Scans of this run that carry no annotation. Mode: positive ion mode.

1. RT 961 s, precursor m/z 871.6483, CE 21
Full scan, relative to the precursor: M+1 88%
209.2014 [100], 146.1337 [14], 104.8729 [14], 614.1157 [14], 344.0265 [13], 521.1805 [13], 100.1268 [13]

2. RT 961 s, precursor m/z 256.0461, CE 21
256.0461 [100], 194.0093 [57], 125.1074 [12], 157.0792 [6], 88.0757 [6]

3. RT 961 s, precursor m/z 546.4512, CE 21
156.1385 [100], 230.0840 [36], 164.1507 [33], 203.7682 [32], 79.0418 [31]

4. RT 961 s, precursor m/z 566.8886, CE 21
328.3409 [100], 311.3141 [92], 310.3096 [82], 283.2821 [82], 158.9640 [70], 310.3300 [68], 430.9139 [59], 282.2789 [47], 300.3104 [44], 281.2944 [38]

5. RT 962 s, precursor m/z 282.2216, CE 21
282.2216 [100], 150.3014 [4], 64.1303 [4], 228.5930 [4], 80.4547 [4], 161.8902 [4], 73.7954 [4]

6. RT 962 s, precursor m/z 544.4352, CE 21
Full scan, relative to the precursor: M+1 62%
227.0832 [100], 167.9934 [62], 158.9637 [46], 476.1563 [38], 181.8185 [38], 145.1219 [35], 354.7991 [35], 472.0435 [34], 153.9823 [33]

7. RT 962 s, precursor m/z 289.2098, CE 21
88.1121 [100], 58.0528 [12], 183.9431 [11]

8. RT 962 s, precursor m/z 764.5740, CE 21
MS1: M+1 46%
102.1277 [100], 764.5741 [35]

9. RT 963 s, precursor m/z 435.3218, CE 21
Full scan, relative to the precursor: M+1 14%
435.3244 [100], 199.1431 [34], 103.9411 [31], 90.0645 [30], 148.9477 [30], 380.3693 [28], 239.1360 [27], 51.9993 [26]

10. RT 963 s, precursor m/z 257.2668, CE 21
257.2669 [100], 195.0128 [3], 196.0051 [2], 169.1398 [1], 115.9280 [1]

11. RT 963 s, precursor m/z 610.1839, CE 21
355.0701 [100], 610.1827 [96], 537.5369 [21], 299.0632 [20], 221.0841 [15], 533.1150 [14], 581.2185 [13], 433.8540 [13], 415.1358 [13], 155.8470 [13]

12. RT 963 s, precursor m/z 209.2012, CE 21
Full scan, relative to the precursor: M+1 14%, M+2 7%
209.2010 [100], 149.0232 [5], 167.0338 [1]

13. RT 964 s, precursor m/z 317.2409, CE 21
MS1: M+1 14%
102.1277 [100], 250.0774 [10], 95.1000 [10], 293.1300 [10], 68.8954 [9], 124.1103 [9], 106.8754 [9], 196.7850 [9], 310.0496 [9]

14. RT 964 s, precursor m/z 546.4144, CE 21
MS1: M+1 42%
156.1383 [100], 285.2247 [40], 482.5287 [39], 267.2690 [34], 112.9891 [32]

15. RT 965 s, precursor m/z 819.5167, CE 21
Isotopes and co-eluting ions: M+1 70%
202.0900 [100], 156.1750 [95], 625.0661 [93], 248.9583 [65], 223.0406 [61], 458.1560 [59], 358.6825 [57]

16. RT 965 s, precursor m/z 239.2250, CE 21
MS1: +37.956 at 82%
102.1277 [100], 81.0057 [7], 239.2230 [7], 220.1864 [7]

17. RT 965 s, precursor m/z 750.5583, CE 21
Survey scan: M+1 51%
88.1120 [100], 750.5583 [58]

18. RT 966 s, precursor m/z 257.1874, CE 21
257.1875 [100], 195.0128 [3], 88.0758 [1], 196.0051 [1], 62.9265 [1], 233.0816 [1], 89.9406 [1], 63.0104 [1], 60.0891 [1]

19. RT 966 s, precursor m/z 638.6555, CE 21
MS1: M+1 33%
102.1276 [100], 538.5391 [16], 271.0224 [15], 485.2114 [13]

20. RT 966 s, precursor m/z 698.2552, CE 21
698.2546 [100], 295.1031 [41], 657.6180 [28], 631.9057 [25], 225.0437 [25], 387.0840 [22], 373.0261 [22]

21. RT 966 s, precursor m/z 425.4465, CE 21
105.1372 [100], 283.2416 [95], 103.0977 [89]

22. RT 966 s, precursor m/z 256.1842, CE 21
256.1840 [100], 194.0092 [4], 125.1073 [1], 88.0756 [1], 157.0794 [1]

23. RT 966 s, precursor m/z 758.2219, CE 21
758.2212 [100], 299.0618 [29], 415.0361 [14], 281.0507 [13], 359.0273 [11], 149.0447 [11], 355.0690 [10], 429.0880 [9], 341.0179 [9], 503.1068 [8]

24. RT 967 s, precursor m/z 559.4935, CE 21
517.4458 [100], 281.9107 [61], 120.1161 [56], 214.2521 [52], 337.0677 [52], 131.9357 [50], 196.8862 [50], 553.3645 [49]

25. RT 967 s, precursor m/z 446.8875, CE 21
174.9382 [100], 91.1177 [73], 92.0438 [71], 149.0234 [62], 340.3768 [62], 200.7727 [58], 82.0982 [57], 66.9455 [56], 127.8908 [55], 129.0234 [54]

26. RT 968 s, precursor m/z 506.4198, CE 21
102.1278 [100], 221.9263 [93], 58.0626 [81], 256.2918 [80], 448.3061 [78], 249.7569 [76], 445.9151 [76]

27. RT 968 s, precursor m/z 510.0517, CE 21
442.5132 [100], 329.3564 [95], 264.3031 [87], 76.0299 [80]

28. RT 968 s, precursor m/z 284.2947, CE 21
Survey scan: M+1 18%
284.2946 [100], 284.0548 [1]

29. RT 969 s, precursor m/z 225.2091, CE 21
102.1276 [100], 100.1120 [95], 88.1120 [16], 143.1180 [8]

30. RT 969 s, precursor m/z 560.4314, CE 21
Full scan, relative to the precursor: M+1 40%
170.1538 [100], 64.9775 [75], 158.9639 [52], 518.4508 [49], 231.8010 [37], 387.1660 [36], 80.9043 [35], 65.0924 [33]

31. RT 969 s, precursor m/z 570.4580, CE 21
570.4593 [100], 89.0598 [36], 371.2273 [31], 133.0860 [28], 435.0751 [22], 410.6745 [18], 385.9974 [17], 154.1681 [14], 181.0291 [14]

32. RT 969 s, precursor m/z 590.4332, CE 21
102.1277 [100], 590.4309 [45], 308.3570 [20], 255.1181 [18], 321.1489 [18], 394.7520 [17], 70.0309 [17], 137.9060 [16], 442.8680 [16], 203.0645 [16]

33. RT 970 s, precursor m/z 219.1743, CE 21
219.1743 [100], 163.0756 [2], 121.0694 [2], 104.9873 [2]

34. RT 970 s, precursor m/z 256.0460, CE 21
256.0459 [100], 194.0092 [57], 125.1075 [9]

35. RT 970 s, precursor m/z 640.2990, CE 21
102.1277 [100], 103.1312 [26], 84.9272 [15], 148.0086 [13], 67.9367 [13]

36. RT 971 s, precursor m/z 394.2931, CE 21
209.1172 [100], 149.0233 [56], 56.0293 [35], 151.0281 [33], 128.8490 [33], 105.1192 [31], 244.1724 [30]

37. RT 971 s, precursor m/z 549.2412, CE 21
413.2668 [100], 295.2988 [67], 364.4307 [61], 193.8864 [61], 158.9648 [57], 302.3475 [56], 94.9756 [49]

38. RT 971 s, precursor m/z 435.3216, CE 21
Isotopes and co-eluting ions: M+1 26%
435.3252 [100], 208.1106 [35], 238.2509 [34], 240.9670 [33], 353.8375 [32], 404.0770 [32], 191.8270 [32], 90.0205 [31], 133.1329 [29]

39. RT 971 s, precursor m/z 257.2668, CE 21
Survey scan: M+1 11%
257.2669 [100], 195.0125 [3], 196.0058 [2], 155.0220 [1]

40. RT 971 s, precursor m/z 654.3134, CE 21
88.1121 [100], 571.8618 [24], 204.7981 [24], 205.0658 [23], 232.7447 [23], 590.1957 [22], 192.1468 [21], 262.7799 [21], 274.8774 [20]

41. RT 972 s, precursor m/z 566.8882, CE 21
158.9638 [100], 311.3134 [77], 282.2795 [69], 310.3110 [68], 283.2827 [60], 328.3396 [60], 299.3051 [49], 430.9130 [48], 300.3099 [42], 281.2946 [39]

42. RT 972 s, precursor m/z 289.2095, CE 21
88.1121 [100], 133.3528 [15], 139.4560 [14], 64.2556 [13], 111.5894 [13], 137.6856 [13], 201.2819 [13], 103.6706 [12], 77.8849 [12], 110.5166 [12]

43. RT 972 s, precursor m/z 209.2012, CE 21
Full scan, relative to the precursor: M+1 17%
209.2010 [100], 149.0232 [4], 167.0339 [1]

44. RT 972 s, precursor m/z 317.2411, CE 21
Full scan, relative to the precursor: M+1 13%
102.1276 [100], 66.8982 [8], 135.0119 [7]

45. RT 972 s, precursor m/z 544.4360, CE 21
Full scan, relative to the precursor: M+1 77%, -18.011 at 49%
227.0829 [100], 294.8232 [48], 389.0206 [41]

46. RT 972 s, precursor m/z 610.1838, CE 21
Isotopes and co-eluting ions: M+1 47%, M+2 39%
610.1844 [100], 355.0687 [77], 537.5339 [18], 186.9798 [10], 281.0516 [10], 439.8187 [9], 138.8243 [9], 441.7118 [8]

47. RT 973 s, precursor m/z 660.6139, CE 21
643.5877 [100], 202.0898 [46], 391.3058 [43], 625.5800 [42], 263.1262 [33], 297.9310 [31], 222.1027 [31], 192.1915 [29], 428.1977 [27], 165.8992 [26]

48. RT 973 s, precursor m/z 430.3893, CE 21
158.9641 [100], 64.9775 [16], 60.0808 [13], 430.3898 [10], 387.1346 [5], 300.1407 [5], 107.0860 [5], 159.8299 [5], 84.0069 [4], 424.2936 [4]

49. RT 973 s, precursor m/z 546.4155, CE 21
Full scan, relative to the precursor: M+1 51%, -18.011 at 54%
156.1384 [100], 77.8855 [27], 134.0896 [27], 134.9327 [25], 250.2701 [24], 88.0858 [24], 77.8947 [24], 353.8860 [23], 99.8650 [23], 64.0224 [22]

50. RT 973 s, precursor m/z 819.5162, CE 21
156.1749 [100], 85.9466 [64], 157.0899 [64], 85.9729 [63], 91.0971 [63], 180.7818 [60]

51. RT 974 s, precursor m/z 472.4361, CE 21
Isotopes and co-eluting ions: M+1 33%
102.1279 [100], 51.0773 [38], 189.8269 [37], 266.8138 [35], 98.1277 [35], 391.0235 [35], 303.0803 [34], 402.8082 [31], 153.8617 [31]

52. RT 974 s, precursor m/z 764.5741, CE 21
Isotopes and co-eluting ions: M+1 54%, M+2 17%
102.1277 [100], 764.5742 [37]

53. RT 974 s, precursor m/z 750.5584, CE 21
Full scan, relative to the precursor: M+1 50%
88.1121 [100], 750.5588 [57]

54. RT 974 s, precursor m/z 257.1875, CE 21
257.1875 [100], 195.0127 [3], 120.8394 [1], 194.0094 [1], 196.0049 [1], 97.9515 [1], 116.8749 [1]

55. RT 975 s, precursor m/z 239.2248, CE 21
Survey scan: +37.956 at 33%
102.1277 [100], 63.0196 [10], 89.0599 [9], 126.1139 [7]

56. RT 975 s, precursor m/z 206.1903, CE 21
206.1903 [100], 125.1073 [10], 134.9707 [4]

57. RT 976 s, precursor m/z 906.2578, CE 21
906.2592 [100], 355.0704 [48], 429.0883 [36], 202.0897 [28], 239.0958 [26], 830.8693 [24], 359.0300 [21], 890.3961 [20], 276.9825 [18], 328.8081 [18]

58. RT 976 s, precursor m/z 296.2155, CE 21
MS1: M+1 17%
296.2155 [100], 207.1856 [44], 125.1073 [23]

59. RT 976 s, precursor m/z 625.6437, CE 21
88.1120 [100], 513.2563 [53], 625.6385 [25], 569.3220 [24], 180.1094 [21], 133.1457 [17], 221.0840 [16], 278.2408 [16]

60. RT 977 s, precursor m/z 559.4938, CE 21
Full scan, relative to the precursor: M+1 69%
517.4469 [100], 458.7670 [53], 253.2583 [49], 354.8724 [47], 354.0943 [46]

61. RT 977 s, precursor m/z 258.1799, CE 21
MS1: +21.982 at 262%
258.1790 [100], 196.0047 [9], 119.8797 [4], 152.9154 [3]

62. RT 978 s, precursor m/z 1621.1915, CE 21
1059.4823 [100], 361.2783 [98], 584.3679 [87], 793.4246 [86], 288.1609 [82], 241.9451 [81]

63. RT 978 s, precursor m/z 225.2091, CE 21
102.1277 [100], 100.1120 [68], 88.1120 [19], 143.1176 [9]

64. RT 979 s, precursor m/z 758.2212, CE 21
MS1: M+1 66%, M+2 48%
758.2213 [100], 299.0613 [32], 415.0358 [14], 429.0883 [13], 281.0513 [12], 359.0280 [12], 503.1072 [10], 221.0844 [10], 149.0450 [8], 341.0182 [8]

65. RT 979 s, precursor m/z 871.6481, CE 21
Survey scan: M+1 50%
209.2010 [100], 470.6772 [10], 327.9711 [9], 102.1275 [9], 307.1310 [9], 113.0014 [8]

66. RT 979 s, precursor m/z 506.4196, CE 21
116.1069 [100], 102.1276 [74], 136.1772 [63], 307.7908 [61], 179.8840 [60], 88.8633 [59]

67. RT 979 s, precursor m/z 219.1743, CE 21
219.1744 [100], 123.1515 [3], 86.0989 [3], 170.0257 [2], 130.0912 [2]

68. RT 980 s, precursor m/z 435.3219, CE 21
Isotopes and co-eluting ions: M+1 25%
435.3281 [100], 75.0211 [23], 135.8843 [22], 283.7527 [21], 171.1844 [19]

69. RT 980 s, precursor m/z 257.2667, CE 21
257.2669 [100], 195.0124 [3], 196.0046 [1], 230.0110 [1], 247.1312 [1], 72.9017 [1]

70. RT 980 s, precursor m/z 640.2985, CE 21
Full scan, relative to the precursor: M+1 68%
102.1278 [100], 242.0569 [17], 136.1428 [15], 227.9411 [13], 67.8866 [13]

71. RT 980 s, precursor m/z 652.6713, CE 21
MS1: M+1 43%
88.1121 [100], 73.0351 [16], 114.7983 [16], 467.6610 [14]

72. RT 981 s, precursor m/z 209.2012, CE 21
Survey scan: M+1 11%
209.2011 [100], 149.0233 [5], 167.0340 [1]

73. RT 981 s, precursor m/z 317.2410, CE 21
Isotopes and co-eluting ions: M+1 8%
102.1276 [100], 287.3359 [8], 210.1763 [8], 249.9488 [8], 228.1911 [7], 52.8935 [7]

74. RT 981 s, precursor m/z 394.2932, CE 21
209.1173 [100], 150.0270 [75], 289.1549 [52], 151.0278 [50], 177.8890 [42], 74.0680 [39], 341.8511 [38]

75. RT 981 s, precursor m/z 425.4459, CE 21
158.9638 [100], 259.2517 [73], 293.3633 [69], 248.0012 [67], 70.0805 [66], 184.1752 [64], 307.3119 [64]

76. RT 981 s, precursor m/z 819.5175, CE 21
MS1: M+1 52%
185.8544 [100], 421.9948 [99], 88.1123 [95], 603.6895 [92], 552.9202 [87], 454.1343 [84], 486.8140 [83], 414.0363 [83]

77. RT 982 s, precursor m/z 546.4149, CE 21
156.1380 [100], 368.0343 [49], 407.4743 [47], 466.9061 [46], 82.8655 [45], 73.0158 [42], 290.0654 [41]

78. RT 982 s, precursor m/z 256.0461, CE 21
256.0459 [100], 194.0092 [61], 125.1073 [8]

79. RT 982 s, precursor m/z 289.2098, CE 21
88.1120 [100], 74.1066 [19], 259.2609 [15], 98.0135 [13]

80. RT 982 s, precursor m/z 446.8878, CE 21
174.9381 [100], 275.9397 [37], 368.4317 [36], 259.3144 [35]

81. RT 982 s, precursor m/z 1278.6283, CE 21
1178.6871 [100], 962.3622 [98], 850.6170 [93], 393.8185 [86], 195.8003 [86], 334.7538 [84], 400.7876 [84], 264.7377 [82], 248.1973 [80]

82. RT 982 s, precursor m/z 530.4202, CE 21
479.9156 [100], 81.0383 [98], 161.9741 [92], 370.0673 [90], 498.7898 [89], 123.1437 [82], 102.1279 [76]

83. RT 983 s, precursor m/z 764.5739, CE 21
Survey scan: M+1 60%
102.1277 [100], 764.5741 [35]

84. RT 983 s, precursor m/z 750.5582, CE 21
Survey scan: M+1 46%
88.1120 [100], 750.5579 [60]

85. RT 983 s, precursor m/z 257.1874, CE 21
257.1875 [100], 195.0127 [2], 194.0094 [1]

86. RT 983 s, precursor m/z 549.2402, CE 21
413.2647 [100], 131.1333 [51], 397.1667 [49], 158.1914 [48], 365.0674 [45], 61.0693 [45]

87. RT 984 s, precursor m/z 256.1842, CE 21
256.1840 [100], 194.0091 [4], 125.1071 [1], 88.0756 [1]

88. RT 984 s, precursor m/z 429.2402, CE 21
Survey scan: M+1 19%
429.2396 [100], 359.0284 [6]

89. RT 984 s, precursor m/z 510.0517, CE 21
102.1278 [100], 109.9206 [84], 160.1322 [80], 292.3505 [73]

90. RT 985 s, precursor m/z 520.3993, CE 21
354.9471 [100], 119.7504 [100], 96.4540 [96], 133.7976 [89], 55.2913 [88]

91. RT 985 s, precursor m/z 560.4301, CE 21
170.1540 [100], 158.9642 [78], 70.1004 [53], 161.1495 [48], 64.9775 [47]

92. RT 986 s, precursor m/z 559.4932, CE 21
475.3974 [100], 288.9823 [82], 357.0928 [75], 315.0365 [74], 345.0497 [73], 92.9182 [72], 64.9774 [70], 268.3210 [70], 304.8745 [68], 171.8411 [66]

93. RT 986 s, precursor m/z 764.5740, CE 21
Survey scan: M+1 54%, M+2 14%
102.1277 [100], 103.1312 [57], 437.4253 [17], 195.9446 [15]

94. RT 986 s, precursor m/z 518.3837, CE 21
128.1070 [100], 95.0873 [25], 149.8360 [22], 239.1139 [22], 114.0462 [22], 91.8689 [22], 355.3528 [21]

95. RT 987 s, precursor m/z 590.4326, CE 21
102.1276 [100], 590.4305 [29], 448.7115 [18], 126.1581 [17], 533.8793 [16], 394.9692 [15], 299.2427 [15]

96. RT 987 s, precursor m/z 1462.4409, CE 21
855.8533 [100], 626.5205 [87], 1001.8768 [87], 733.9796 [87], 646.0321 [84], 1011.6747 [83], 500.9870 [79]

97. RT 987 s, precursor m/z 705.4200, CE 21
76.0914 [100], 647.0314 [89], 423.5207 [89], 510.9686 [87], 422.3742 [82]

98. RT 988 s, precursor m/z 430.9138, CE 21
158.9640 [100], 60.0808 [11], 64.9775 [9], 430.9154 [7], 83.9802 [3], 124.1209 [3]

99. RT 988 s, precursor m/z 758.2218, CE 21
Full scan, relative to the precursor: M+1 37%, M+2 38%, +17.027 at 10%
758.2221 [100], 299.0616 [27], 359.0285 [17], 281.0511 [15], 429.0868 [15], 415.0365 [13], 503.1079 [11], 355.0707 [10], 149.0452 [9], 221.0849 [8]

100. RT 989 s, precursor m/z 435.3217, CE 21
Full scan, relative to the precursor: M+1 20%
435.3245 [100], 392.7215 [29], 124.9921 [28], 126.8689 [28], 406.6902 [27]

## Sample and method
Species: Homo sapiens; human cytomegalovirus
Instrument: Thermo Orbitrap Exploris 240
Study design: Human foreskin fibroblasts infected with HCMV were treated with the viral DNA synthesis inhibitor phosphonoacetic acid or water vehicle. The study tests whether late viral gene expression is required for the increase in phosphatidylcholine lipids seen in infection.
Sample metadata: time: 72 hours post infection; method: positive mode, reversed phase C18; material: cultured primary fibroblast cells; strain: primary human foreskin fibroblasts (HFF); treatment: HCMV infection with vehicle (water)
Title: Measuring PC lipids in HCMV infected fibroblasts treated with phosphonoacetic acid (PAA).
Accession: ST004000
